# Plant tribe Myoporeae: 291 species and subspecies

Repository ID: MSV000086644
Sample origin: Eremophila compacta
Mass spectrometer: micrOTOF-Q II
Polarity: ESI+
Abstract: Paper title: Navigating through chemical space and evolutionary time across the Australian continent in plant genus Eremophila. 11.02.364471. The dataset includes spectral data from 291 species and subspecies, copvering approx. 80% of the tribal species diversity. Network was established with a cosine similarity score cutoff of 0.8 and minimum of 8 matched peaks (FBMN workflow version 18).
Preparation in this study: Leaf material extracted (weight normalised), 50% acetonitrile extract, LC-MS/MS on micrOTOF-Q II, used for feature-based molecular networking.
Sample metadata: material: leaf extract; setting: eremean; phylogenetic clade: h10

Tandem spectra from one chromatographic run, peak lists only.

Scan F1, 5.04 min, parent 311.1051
{67.0538, 8}, {77.0402, 5}, {79.0552, 8}, {81.0694, 8}, {83.0448, 6}, {91.0537, 14}, {92.0606, 7}, {93.0706, 42}, {95.0495, 29}, {97.0282, 100}, {98.0360, 11}, {105.0697, 8}, {107.0503, 6}, {109.0289, 6}, {111.0430, 15}, {119.0497, 12}, {121.0650, 11}, {123.0791, 7}, {133.0633, 5}, {135.0802, 6}, {137.0602, 67}, {138.0674, 52}, {139.0750, 7}, {147.0760, 5}, {162.0606, 9}, {163.0357, 7}, {171.0691, 5}, {177.0611, 6}, {179.0680, 9}, {181.0899, 9}, {185.0996, 6}, {201.0920, 5}, {229.0885, 7}, {231.1022, 7}, {247.0958, 6}, {277.1074, 6}.

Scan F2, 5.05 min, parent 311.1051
{69.0341, 8}, {79.0534, 6}, {81.0341, 7}, {81.0694, 10}, {85.0269, 7}, {91.0542, 21}, {93.0698, 56}, {95.0491, 18}, {97.0281, 100}, {105.0670, 6}, {107.0480, 11}, {109.0609, 9}, {111.0446, 10}, {119.0477, 11}, {119.0882, 8}, {120.0579, 10}, {121.0635, 9}, {123.0433, 10}, {123.0776, 7}, {125.0604, 7}, {135.0789, 8}, {137.0594, 78}, {138.0665, 71}, {139.0719, 6}, {147.0792, 9}, {161.0938, 7}, {165.0589, 6}, {173.0607, 6}, {179.0707, 11}, {181.0847, 17}, {183.0749, 9}, {197.0986, 6}, {201.0898, 9}, {213.0934, 8}, {219.1012, 13}, {229.0852, 7}.

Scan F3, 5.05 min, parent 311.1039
{67.0536, 5}, {77.0390, 9}, {79.0553, 8}, {81.0708, 9}, {91.0558, 16}, {93.0702, 47}, {95.0489, 25}, {97.0280, 100}, {98.0345, 7}, {107.0499, 10}, {109.0622, 11}, {111.0447, 11}, {119.0487, 14}, {119.0841, 8}, {120.0602, 8}, {121.0664, 10}, {123.0439, 7}, {133.0645, 5}, {135.0797, 6}, {137.0595, 61}, {138.0667, 77}, {139.0375, 10}, {139.0765, 12}, {147.0789, 6}, {149.0596, 9}, {165.0550, 7}, {177.0540, 7}, {179.0721, 8}, {181.0858, 8}, {185.0965, 7}, {187.0783, 5}, {197.0935, 8}, {201.0925, 8}, {213.0954, 9}, {231.0963, 6}, {247.0944, 8}.

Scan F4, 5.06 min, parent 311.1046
{65.0390, 5}, {67.0551, 10}, {79.0524, 10}, {81.0313, 6}, {81.0675, 13}, {83.0495, 6}, {85.0245, 6}, {91.0546, 21}, {92.0613, 6}, {93.0707, 47}, {94.0743, 7}, {95.0487, 27}, {95.0800, 7}, {97.0295, 100}, {105.0727, 9}, {109.0678, 9}, {111.0438, 11}, {119.0478, 11}, {119.0818, 9}, {120.0558, 9}, {121.0652, 11}, {123.0456, 9}, {137.0595, 91}, {138.0674, 79}, {139.0362, 11}, {139.0720, 14}, {145.0632, 6}, {161.0574, 8}, {165.0545, 13}, {167.0668, 6}, {179.0704, 10}, {181.0835, 11}, {213.0882, 10}, {219.1012, 6}, {231.1028, 7}, {247.0965, 9}.

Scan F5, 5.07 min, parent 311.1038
{79.0552, 9}, {81.0693, 15}, {83.0454, 8}, {91.0552, 11}, {92.0605, 6}, {93.0363, 6}, {93.0691, 54}, {94.0749, 8}, {95.0505, 20}, {95.0856, 7}, {97.0280, 100}, {105.0686, 5}, {107.0472, 11}, {109.0653, 12}, {110.0700, 8}, {111.0453, 17}, {119.0491, 16}, {121.0649, 7}, {123.0407, 6}, {133.0703, 6}, {135.0759, 8}, {137.0589, 61}, {138.0675, 59}, {139.0403, 7}, {139.0714, 19}, {147.0835, 7}, {163.0740, 7}, {165.0565, 6}, {177.0526, 8}, {179.0721, 11}, {185.0975, 7}, {201.0923, 6}, {213.0871, 8}, {229.0806, 10}, {231.1016, 12}, {247.0966, 6}.

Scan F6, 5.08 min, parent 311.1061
{69.0332, 6}, {79.0528, 12}, {81.0708, 11}, {83.0500, 8}, {91.0547, 16}, {92.0586, 6}, {93.0704, 67}, {94.0761, 8}, {95.0520, 17}, {97.0279, 100}, {105.0695, 8}, {109.0647, 10}, {111.0437, 15}, {119.0481, 19}, {119.0857, 6}, {120.0553, 12}, {121.0274, 5}, {121.0667, 8}, {123.0427, 5}, {133.0674, 5}, {137.0590, 69}, {138.0662, 85}, {139.0415, 6}, {139.0733, 12}, {147.0794, 5}, {149.0580, 13}, {165.0542, 19}, {167.0656, 6}, {177.0583, 8}, {177.0915, 5}, {179.0710, 9}, {181.0851, 8}, {183.0708, 8}, {201.0879, 6}, {219.0971, 6}, {231.1417, 5}.

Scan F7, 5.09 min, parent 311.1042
{65.0380, 5}, {67.0537, 5}, {77.0371, 8}, {79.0530, 6}, {81.0702, 10}, {83.0455, 5}, {85.0272, 5}, {91.0532, 23}, {92.0575, 7}, {93.0686, 47}, {94.0730, 7}, {95.0496, 22}, {97.0279, 100}, {98.0311, 7}, {105.0385, 5}, {105.0670, 7}, {107.0461, 5}, {109.0656, 14}, {111.0417, 13}, {119.0479, 11}, {119.0816, 6}, {120.0552, 9}, {121.0646, 9}, {123.0439, 8}, {125.0581, 6}, {137.0590, 87}, {138.0667, 69}, {139.0694, 10}, {142.0721, 5}, {149.0606, 6}, {163.0803, 5}, {165.0526, 21}, {179.0707, 13}, {181.0835, 6}, {201.0960, 5}, {219.0980, 5}.

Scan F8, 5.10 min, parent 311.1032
{69.0373, 7}, {79.0529, 12}, {81.0699, 8}, {91.0557, 17}, {93.0697, 63}, {94.0735, 7}, {95.0489, 20}, {97.0282, 100}, {98.0316, 9}, {109.0667, 21}, {111.0421, 19}, {119.0516, 13}, {120.0606, 8}, {121.0650, 13}, {123.0431, 8}, {125.0587, 7}, {129.0687, 6}, {133.0650, 7}, {137.0598, 88}, {138.0665, 74}, {139.0347, 6}, {139.0748, 12}, {145.0924, 6}, {147.0793, 10}, {149.0580, 6}, {163.0414, 8}, {163.0797, 6}, {165.0555, 18}, {179.0730, 13}, {181.0860, 8}, {183.0831, 6}, {185.0977, 7}, {201.0903, 6}, {229.0846, 10}, {247.0954, 7}, {275.0930, 6}.

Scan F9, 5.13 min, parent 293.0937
{77.0377, 7}, {79.0537, 9}, {81.0709, 17}, {91.0547, 20}, {93.0683, 27}, {95.0480, 23}, {97.0272, 100}, {107.0497, 9}, {109.0644, 44}, {110.0670, 8}, {111.0447, 7}, {111.0709, 7}, {119.0487, 14}, {121.0627, 26}, {123.0436, 13}, {127.0385, 10}, {135.0787, 9}, {137.0581, 58}, {145.0990, 9}, {147.0435, 10}, {149.0612, 38}, {151.0745, 8}, {155.0834, 8}, {157.0953, 9}, {159.0748, 9}, {159.1082, 8}, {163.0774, 9}, {165.0564, 49}, {166.0566, 13}, {173.0918, 14}, {178.0693, 11}, {183.0800, 13}, {187.0733, 9}, {201.0930, 13}, {229.0831, 24}, {247.0911, 10}.

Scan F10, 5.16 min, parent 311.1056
{67.0556, 5}, {79.0555, 5}, {81.0312, 7}, {81.0708, 6}, {83.0508, 6}, {91.0537, 16}, {93.0702, 57}, {94.0742, 5}, {95.0492, 12}, {96.0533, 5}, {97.0286, 100}, {98.0335, 6}, {105.0718, 5}, {109.0661, 13}, {111.0486, 9}, {119.0498, 10}, {119.0855, 5}, {121.0663, 9}, {123.0457, 7}, {131.0843, 7}, {135.0821, 6}, {137.0599, 75}, {138.0665, 54}, {139.0835, 8}, {145.1041, 5}, {147.0803, 12}, {159.0825, 6}, {165.0531, 20}, {179.0711, 9}, {181.0849, 6}, {185.0925, 6}, {187.0742, 6}, {195.0800, 5}, {201.0896, 7}, {229.0885, 5}, {247.0963, 8}.

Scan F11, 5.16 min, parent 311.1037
{69.0333, 10}, {79.0544, 9}, {81.0696, 8}, {91.0556, 21}, {93.0695, 65}, {94.0768, 6}, {95.0471, 19}, {97.0280, 100}, {98.0304, 6}, {105.0326, 6}, {105.0671, 7}, {107.0482, 7}, {107.0841, 6}, {109.0649, 21}, {111.0449, 11}, {117.0687, 7}, {119.0499, 12}, {119.0869, 9}, {120.0548, 9}, {121.0647, 12}, {123.0415, 9}, {131.0852, 7}, {133.0631, 5}, {137.0594, 76}, {138.0674, 74}, {139.0709, 13}, {147.0804, 16}, {149.0570, 6}, {159.0788, 8}, {165.0538, 21}, {173.0947, 8}, {179.0710, 15}, {181.0854, 10}, {201.0871, 11}, {213.0950, 5}, {229.0868, 12}.

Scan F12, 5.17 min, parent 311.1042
{69.0322, 11}, {79.0537, 12}, {81.0311, 8}, {81.0708, 9}, {85.0284, 9}, {91.0533, 24}, {92.0602, 6}, {93.0700, 55}, {95.0503, 22}, {97.0279, 100}, {98.0335, 8}, {105.0681, 11}, {109.0661, 18}, {111.0436, 12}, {112.0511, 6}, {119.0496, 11}, {119.0829, 10}, {120.0532, 12}, {121.0656, 11}, {123.0458, 10}, {133.0650, 8}, {137.0601, 84}, {138.0671, 72}, {139.0706, 8}, {143.0846, 11}, {147.0786, 14}, {149.0582, 8}, {161.0555, 6}, {165.0547, 39}, {179.0735, 7}, {181.0852, 7}, {201.0902, 9}, {213.0910, 6}, {219.1001, 6}, {229.0854, 14}, {247.0961, 9}.
